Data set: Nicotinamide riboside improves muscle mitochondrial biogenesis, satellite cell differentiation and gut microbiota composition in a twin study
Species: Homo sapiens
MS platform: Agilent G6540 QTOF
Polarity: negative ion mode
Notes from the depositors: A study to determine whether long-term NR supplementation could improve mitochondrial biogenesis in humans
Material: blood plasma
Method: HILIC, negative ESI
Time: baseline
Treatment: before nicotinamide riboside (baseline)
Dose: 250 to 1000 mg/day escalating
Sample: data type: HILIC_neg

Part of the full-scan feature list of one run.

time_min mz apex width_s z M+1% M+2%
2.50 468.991 1.2e3 22 - - -
2.50 344.986 9.7e2 5 - - -
2.50 681.008 9.5e2 10 - - -
2.50 634.998 9.2e2 9 - - -
2.50 608.998 8.4e2 8 - - -
2.51 841.008 1.1e3 13 - - -
2.51 428.993 1.0e3 4 - - -
2.51 675.001 1.0e3 37 - - -
2.51 324.996 9.4e2 10 - - -
2.51 512.993 9.0e2 8 - - -
2.51 448.998 8.5e2 10 - - -
2.51 503.001 8.2e2 4 - - -
2.51 750.997 8.1e2 12 - - -
2.52 448.989 1.2e3 5 - - -
2.52 514.994 1.1e3 21 - - -
2.52 410.995 1.1e3 21 - - -
2.52 649.001 9.8e2 17 - - -
2.52 438.999 9.3e2 9 - - -
2.52 191.019 9.2e2 5 - - -
2.52 403.000 8.9e2 6 - - -
2.52 1033.992 8.5e2 12 - - -
2.52 406.990 8.3e2 5 - - -
2.53 384.997 9.6e2 18 - - -
2.53 312.990 9.4e2 15 - - -
2.53 262.995 8.8e2 7 - - -
2.53 707.004 8.4e2 13 - - -
2.53 302.991 8.2e2 12 - - -
2.54 698.992 1.1e3 6 - - -
2.54 743.004 1.0e3 20 - - -
2.54 256.986 1.0e3 21 - - -
2.55 464.999 1.2e3 24 - - -
2.55 484.996 1.0e3 31 - - -
2.55 771.005 8.6e2 12 - - -
2.55 613.000 8.5e2 14 - - -
2.55 678.998 8.1e2 4 - - -
2.56 432.999 1.1e3 6 - - -
2.56 512.995 1.1e3 10 - - -
2.56 758.997 9.3e2 19 - - -
2.56 306.994 9.1e2 6 - - -
2.56 574.992 9.1e2 8 - - -
2.56 730.996 8.9e2 4 - - -
2.56 614.988 8.5e2 11 - - -
2.56 259.000 8.4e2 12 - - -
2.57 456.993 1.0e3 10 - - -
2.57 322.993 8.6e2 6 - - -
2.57 544.988 8.5e2 10 - - -
2.57 371.001 8.2e2 12 - - -
2.57 455.000 8.1e2 17 - - -
2.58 588.995 1.1e3 21 - - -
2.58 494.994 8.4e2 23 - - -
2.59 400.994 1.3e3 18 - - -
2.59 350.995 1.0e3 4 - - -
2.59 498.999 9.0e2 31 - - -
2.59 714.996 8.7e2 23 - - -
2.59 785.002 8.3e2 72 - - -
2.60 336.988 9.6e2 11 - - -
2.60 598.996 9.5e2 20 - - -
2.60 694.993 8.6e2 11 - - -
2.60 537.001 8.6e2 33 - - -
2.60 593.002 8.5e2 5 - - -
2.60 226.996 8.3e2 6 - - -
2.60 415.006 8.0e2 6 - - -
2.61 342.030 1.1e3 15 - - -
2.61 244.991 9.5e2 6 - - -
2.61 619.004 9.1e2 9 - - -
2.61 579.006 9.1e2 9 - - -
2.61 866.998 8.2e2 10 - - -
2.61 236.980 7.9e2 13 - - -
2.62 334.994 1.1e3 4 - - -
2.62 505.002 1.1e3 10 - - -
2.62 386.992 1.1e3 32 - - -
2.62 180.990 1.0e3 10 - - -
2.62 617.001 9.8e2 22 - - -
2.62 560.994 9.1e2 4 - - -
2.62 761.006 8.9e2 12 - - -
2.62 636.997 8.8e2 27 - - -
2.62 925.007 8.4e2 28 - - -
2.62 703.003 8.3e2 26 - - -
2.62 633.003 8.2e2 8 - - -
2.63 548.995 1.0e3 32 - - -
2.63 414.996 9.2e2 27 - - -
2.64 344.989 1.1e3 10 - - -
2.64 599.002 1.0e3 20 - - -
2.64 644.998 1.0e3 17 - - -
2.64 679.004 7.9e2 15 - - -
2.65 332.997 1.1e3 23 - - -
2.65 563.000 1.1e3 15 - - -
2.65 649.004 9.7e2 7 - - -
2.65 580.994 9.2e2 12 - - -
2.66 684.998 1.2e3 21 - - -
2.66 438.995 1.1e3 31 - - -
2.66 334.992 1.1e3 9 - - -
2.66 478.996 9.5e2 28 - - -
2.66 322.992 9.2e2 20 - - -
2.66 416.993 9.1e2 13 - - -
2.66 699.006 8.9e2 7 - - -
2.66 492.995 7.9e2 14 - - -
2.67 338.990 1.1e3 9 - - -
2.67 218.989 9.7e2 7 - - -
2.67 620.994 9.1e2 9 - - -
2.67 396.996 8.8e2 11 - - -
2.68 522.995 1.0e3 18 - - -
2.68 566.996 9.8e2 7 - - -
2.68 430.991 8.8e2 8 - - -
2.68 791.003 8.7e2 31 - - -
2.69 530.997 9.6e2 12 - - -
2.69 582.991 8.8e2 13 - - -
2.69 873.007 8.2e2 17 - - -
2.69 637.007 8.1e2 2 - - -
2.69 943.016 7.9e2 20 - - -
2.70 661.002 1.1e3 35 - - -
2.70 391.000 1.1e3 9 - - -
2.70 476.996 1.0e3 9 - - -
2.70 568.994 9.9e2 24 - - -
2.70 613.003 9.1e2 6 - - -
2.71 434.989 1.0e3 4 - - -
2.71 352.989 9.6e2 6 - - -
2.71 502.995 9.3e2 23 - - -
2.71 462.996 8.9e2 34 - - -
2.71 474.997 8.8e2 19 - - -
2.71 417.000 8.8e2 4 - - -
2.71 488.991 8.2e2 4 - - -
2.71 514.995 8.1e2 4 - - -
2.71 651.000 8.0e2 11 - - -
2.71 789.004 8.0e2 31 - - -
2.72 244.987 1.3e3 24 - - -
2.72 597.001 1.2e3 28 - - -
2.72 472.994 9.8e2 10 - - -
2.72 461.002 8.5e2 7 - - -
2.72 611.004 8.2e2 6 - - -
2.72 296.998 8.0e2 3 - - -
2.73 600.998 1.0e3 28 - - -
2.73 496.999 1.0e3 34 - - -
2.73 737.003 1.0e3 48 - - -
2.73 468.991 8.5e2 14 - - -
2.74 382.999 8.9e2 4 - - -
2.74 533.001 8.9e2 9 - - -
2.74 666.996 8.9e2 10 - - -
2.74 759.007 8.5e2 15 - - -
2.74 328.990 8.3e2 22 - - -
2.74 226.994 8.2e2 17 - - -
2.75 632.997 1.1e3 10 - - -
2.75 456.994 1.0e3 26 - - -
2.75 482.994 1.0e3 15 - - -
2.76 406.994 1.0e3 17 - - -
2.76 508.996 9.9e2 9 - - -
2.76 398.992 9.7e2 10 - - -
2.76 656.999 9.4e2 13 - - -
2.76 360.992 8.4e2 7 - - -
2.76 380.998 8.4e2 19 - - -
2.76 612.993 8.2e2 4 - - -
2.76 608.995 8.1e2 33 - - -
2.77 755.002 1.0e3 7 - - -
2.77 536.994 9.6e2 5 - - -
2.77 552.994 9.0e2 7 - - -
2.77 474.992 8.5e2 8 - - -
2.77 511.001 8.4e2 12 - - -
2.78 356.995 1.2e3 38 - - -
2.78 606.998 1.0e3 27 - - -
2.78 504.995 9.7e2 24 - - -
2.78 581.004 9.6e2 13 - - -
2.78 452.995 9.1e2 12 - - -
2.78 530.998 9.1e2 7 - - -
2.78 338.997 9.0e2 9 - - -
2.78 809.006 8.9e2 36 - - -
2.78 730.999 8.9e2 9 - - -
2.78 382.996 8.3e2 5 - - -
2.78 654.999 8.3e2 40 - - -
2.79 450.995 1.2e3 50 - - -
2.79 568.999 1.0e3 20 - - -
2.79 454.996 9.8e2 6 - - -
2.79 336.988 8.0e2 8 - - -
2.80 256.987 9.8e2 5 - - -
2.80 250.992 9.8e2 12 - - -
2.80 701.002 9.2e2 34 - - -
2.80 516.996 8.7e2 34 - - -
2.80 763.007 8.3e2 11 - - -
2.81 664.992 8.6e2 4 - - -
2.81 556.994 8.4e2 5 - - -
2.81 668.997 8.0e2 11 - - -
2.82 466.995 1.2e3 4 - - -
2.82 416.999 1.1e3 11 - - -
2.82 422.996 9.9e2 19 - - -
2.82 470.992 9.2e2 9 - - -
2.82 392.993 8.5e2 8 - - -
2.82 340.999 8.5e2 4 - - -
2.82 795.005 8.3e2 11 - - -
2.83 687.003 1.2e3 46 - - -
2.83 444.993 9.8e2 19 - - -
2.83 332.999 9.6e2 11 - - -
2.83 434.999 9.2e2 11 - - -
2.83 515.000 8.8e2 26 - - -
2.83 404.999 8.7e2 7 - - -
2.83 726.999 8.7e2 16 - - -
2.83 118.993 8.6e2 42 - - -
2.83 460.992 7.9e2 6 - - -
2.84 308.997 1.2e3 26 - - -
2.84 396.992 1.1e3 26 - - -
2.84 372.991 9.4e2 11 - - -
2.84 180.989 9.0e2 20 - - -
